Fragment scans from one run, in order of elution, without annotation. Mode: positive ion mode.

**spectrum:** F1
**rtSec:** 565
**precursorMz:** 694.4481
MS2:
694.451 | 100%; 692.439 | 7%; 665.409 | 9%; 257.137 | 8%; 235.153 | 8%
217.180 | 11%; 213.110 | 7%; 205.139 | 9%; 200.140 | 9%; 191.127 | 19%
177.112 | 22%; 171.117 | 8%; 159.136 | 25%; 158.091 | 9%; 151.086 | 7%
147.101 | 18%; 133.085 | 31%; 103.073 | 8%

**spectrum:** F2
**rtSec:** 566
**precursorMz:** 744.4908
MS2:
744.491 | 100%; 742.809 | 22%; 547.347 | 3%; 403.248 | 5%; 373.224 | 4%
341.233 | 3%; 244.167 | 4%; 243.119 | 3%; 200.141 | 5%; 191.128 | 4%
189.147 | 3%; 173.156 | 5%; 161.117 | 3%; 159.137 | 13%; 147.102 | 7%
145.121 | 5%; 133.084 | 8%; 101.094 | 3%

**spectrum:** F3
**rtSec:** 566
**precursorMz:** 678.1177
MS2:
461.281 | 24%; 253.162 | 23%; 217.176 | 21%; 213.108 | 23%; 205.144 | 30%
191.127 | 45%; 186.123 | 23%; 177.111 | 58%; 164.109 | 37%; 161.119 | 27%
159.138 | 90%; 151.083 | 22%; 145.120 | 46%; 133.085 | 100%; 129.090 | 29%
115.109 | 22%; 103.074 | 38%; 101.060 | 29%

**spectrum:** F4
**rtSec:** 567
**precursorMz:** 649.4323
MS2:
649.430 | 100%; 646.067 | 6%; 431.268 | 4%; 249.169 | 5%; 205.144 | 5%
199.094 | 5%; 191.128 | 9%; 177.113 | 7%; 161.116 | 6%; 159.138 | 10%
147.102 | 13%; 145.121 | 7%; 133.085 | 20%; 131.104 | 6%; 117.089 | 7%
115.112 | 6%; 103.075 | 7%; 101.060 | 5%

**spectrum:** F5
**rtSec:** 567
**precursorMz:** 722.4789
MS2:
722.478 | 100%; 227.128 | 7%; 213.108 | 6%; 203.163 | 9%; 200.138 | 7%
193.132 | 7%; 191.131 | 9%; 189.152 | 7%; 186.125 | 6%; 177.114 | 7%
159.136 | 20%; 147.102 | 10%; 145.122 | 12%; 134.085 | 6%; 133.086 | 18%
131.104 | 6%; 103.074 | 8%; 101.059 | 10%

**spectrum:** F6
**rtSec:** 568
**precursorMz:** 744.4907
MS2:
744.490 | 100%; 742.807 | 19%; 742.462 | 8%; 535.335 | 5%; 387.227 | 5%
217.179 | 6%; 205.140 | 6%; 203.162 | 6%; 199.095 | 8%; 193.128 | 5%
191.126 | 8%; 177.110 | 9%; 159.137 | 17%; 147.101 | 6%; 145.122 | 7%
133.085 | 14%; 117.087 | 4%; 101.093 | 5%

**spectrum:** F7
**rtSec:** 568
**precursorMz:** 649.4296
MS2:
649.433 | 100%; 503.302 | 5%; 445.281 | 5%; 417.245 | 6%; 249.169 | 6%
227.126 | 5%; 217.181 | 5%; 205.144 | 7%; 203.168 | 5%; 191.127 | 7%
177.114 | 7%; 173.149 | 7%; 161.119 | 5%; 159.136 | 12%; 147.102 | 9%
145.120 | 5%; 133.085 | 13%; 103.073 | 6%

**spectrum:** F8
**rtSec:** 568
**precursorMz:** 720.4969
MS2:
213.111 | 54%; 208.135 | 37%; 205.143 | 32%; 203.163 | 56%; 200.136 | 52%
193.132 | 47%; 191.126 | 54%; 189.148 | 56%; 186.124 | 33%; 177.110 | 75%
161.120 | 59%; 160.139 | 36%; 159.138 | 100%; 147.101 | 99%; 145.121 | 52%
133.085 | 80%; 129.088 | 43%; 103.073 | 35%

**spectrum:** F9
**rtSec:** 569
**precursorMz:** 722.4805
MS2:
722.478 | 100%; 519.316 | 4%; 401.252 | 5%; 249.172 | 5%; 215.144 | 4%
213.106 | 4%; 203.161 | 5%; 200.135 | 5%; 193.132 | 6%; 191.128 | 6%
186.120 | 5%; 164.111 | 5%; 159.137 | 13%; 147.100 | 13%; 145.121 | 9%
133.087 | 9%; 115.113 | 5%; 103.073 | 6%

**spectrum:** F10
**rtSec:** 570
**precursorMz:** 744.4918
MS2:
744.494 | 100%; 742.811 | 24%; 741.966 | 8%; 316.191 | 5%; 244.164 | 6%
227.129 | 5%; 215.144 | 5%; 205.144 | 5%; 200.139 | 5%; 191.129 | 8%
186.122 | 6%; 177.113 | 10%; 173.153 | 6%; 159.138 | 8%; 147.101 | 18%
133.085 | 22%; 103.075 | 6%; 101.059 | 5%

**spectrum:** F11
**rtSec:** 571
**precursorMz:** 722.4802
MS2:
722.484 | 100%; 534.335 | 4%; 417.241 | 5%; 213.110 | 5%; 205.142 | 6%
203.165 | 5%; 193.130 | 9%; 191.128 | 8%; 186.117 | 5%; 180.106 | 4%
177.110 | 8%; 173.154 | 5%; 161.117 | 6%; 159.138 | 17%; 147.101 | 5%
145.123 | 5%; 133.085 | 11%; 103.073 | 5%

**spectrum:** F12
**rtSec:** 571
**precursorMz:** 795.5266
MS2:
795.523 | 100%; 792.176 | 10%; 791.487 | 5%; 222.151 | 7%; 217.179 | 6%
215.144 | 7%; 209.133 | 5%; 203.166 | 8%; 193.130 | 5%; 186.119 | 8%
159.139 | 13%; 147.101 | 9%; 145.121 | 5%; 133.086 | 11%

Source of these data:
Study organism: Homo sapiens
MS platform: maXis
Material: child mattress dust
Health: no asthma
Title: Mattress Dust
MassIVE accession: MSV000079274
